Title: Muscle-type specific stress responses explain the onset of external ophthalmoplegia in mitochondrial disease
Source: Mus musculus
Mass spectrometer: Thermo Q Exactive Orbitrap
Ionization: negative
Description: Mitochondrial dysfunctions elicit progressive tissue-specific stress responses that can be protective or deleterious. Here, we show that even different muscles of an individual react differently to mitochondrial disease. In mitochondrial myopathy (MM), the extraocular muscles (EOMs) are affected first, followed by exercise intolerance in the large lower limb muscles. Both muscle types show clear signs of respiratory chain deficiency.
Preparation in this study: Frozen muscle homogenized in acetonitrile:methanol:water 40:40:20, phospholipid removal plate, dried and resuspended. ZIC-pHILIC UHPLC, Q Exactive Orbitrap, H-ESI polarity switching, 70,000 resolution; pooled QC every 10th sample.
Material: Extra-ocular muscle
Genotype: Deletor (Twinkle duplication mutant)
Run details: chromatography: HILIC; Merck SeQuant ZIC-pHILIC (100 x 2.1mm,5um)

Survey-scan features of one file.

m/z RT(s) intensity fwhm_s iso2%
132.030 675 4.4e6 5 -
160.062 675 9.7e5 8 -
166.054 675 4.5e5 34 -
80.965 676 4.8e5 35 -
131.035 677 3.2e6 10 -
209.030 678 1.6e6 30 -
115.004 678 3.0e5 22 -
103.015 678 2.3e5 14 -
191.020 679 3.0e6 44 -
346.055 679 2.4e5 8 -
278.528 682 8.8e5 9 -
304.044 682 3.1e5 7 -
558.066 683 5.3e6 12 -
104.036 683 1.8e6 12 -
102.056 683 9.4e5 16 -
273.038 683 7.8e5 12 -
291.012 683 5.6e5 14 -
381.044 683 3.2e5 13 -
330.575 683 3.1e5 12 -
237.124 683 2.1e5 9 -
252.988 684 5.3e6 9 -
78.959 684 2.6e6 10 -
343.020 684 2.4e6 8 -
273.001 684 5.4e5 15 -
487.100 685 1.0e6 9 -
82.979 685 3.1e5 8 -
244.939 686 8.6e5 9 -
222.923 686 5.6e5 10 -
363.034 686 3.0e5 14 -
513.122 686 2.3e5 10 -
401.026 687 5.3e5 8 -
274.104 687 2.6e5 9 -
310.994 689 6.0e5 9 -
211.001 689 4.7e5 9 -
158.952 689 4.0e5 10 -
405.011 689 2.7e5 9 -
117.020 690 3.9e6 5 -
74.025 690 2.3e6 13 -
606.075 690 2.1e6 10 -
323.029 690 1.9e6 11 -
423.091 690 8.0e5 11 -
302.534 690 7.5e5 16 -
128.932 690 6.2e5 16 -
207.015 690 2.8e5 7 -
87.045 690 2.2e5 9 -
90.972 691 4.2e5 48 -
61.018 691 3.3e5 42 -
210.029 692 2.4e6 11 -
60.988 692 2.4e6 5 -
250.973 692 1.7e6 12 -
341.005 692 1.1e6 11 -
61.012 692 4.0e5 19 -
332.955 692 2.4e5 5 -
298.070 692 1.9e5 7 -
175.025 693 4.3e5 12 -
174.088 694 3.0e6 12 -
60.981 694 1.1e6 6 -
60.942 694 6.3e5 22 -
60.021 694 2.9e5 34 -
74.994 694 2.6e5 27 -
131.083 696 1.3e6 11 -
99.009 696 2.9e5 12 -
103.015 696 1.9e5 13 -
129.019 697 1.8e6 29 -
73.030 697 1.4e6 9 -
511.106 697 6.8e5 14 -
213.079 697 2.7e5 16 -
508.986 698 1.1e6 7 -
317.028 698 6.4e5 9 -
357.000 698 4.3e5 7 -
269.248 698 2.4e5 5 -
341.109 699 4.5e6 18 -
161.046 699 2.9e6 22 -
179.056 699 1.2e6 22 -
361.018 699 9.8e5 15 -
281.088 699 4.2e5 14 -
190.973 699 2.7e5 6 -
60.998 700 1.8e6 17 -
221.067 700 9.9e5 20 -
379.029 700 7.5e5 15 -
128.035 700 2.3e5 12 -
517.037 701 1.1e6 12 -
239.115 701 5.8e5 11 -
143.035 701 4.5e5 26 -
263.077 701 2.7e5 26 -
103.040 701 1.8e5 5 -
75.009 703 3.7e5 114 -
689.159 704 9.0e5 9 -
399.010 705 1.1e6 9 -
267.073 705 1.0e6 12 -
166.029 705 5.5e5 13 -
429.022 705 5.2e5 14 -
239.034 705 4.4e5 9 -
695.090 706 4.2e6 8 -
577.060 706 9.0e5 7 -
421.039 706 4.0e5 6 -
173.515 706 2.4e5 13 -
369.022 707 2.8e6 15 -
135.030 707 5.6e5 13 -
138.980 707 1.7e5 9 -
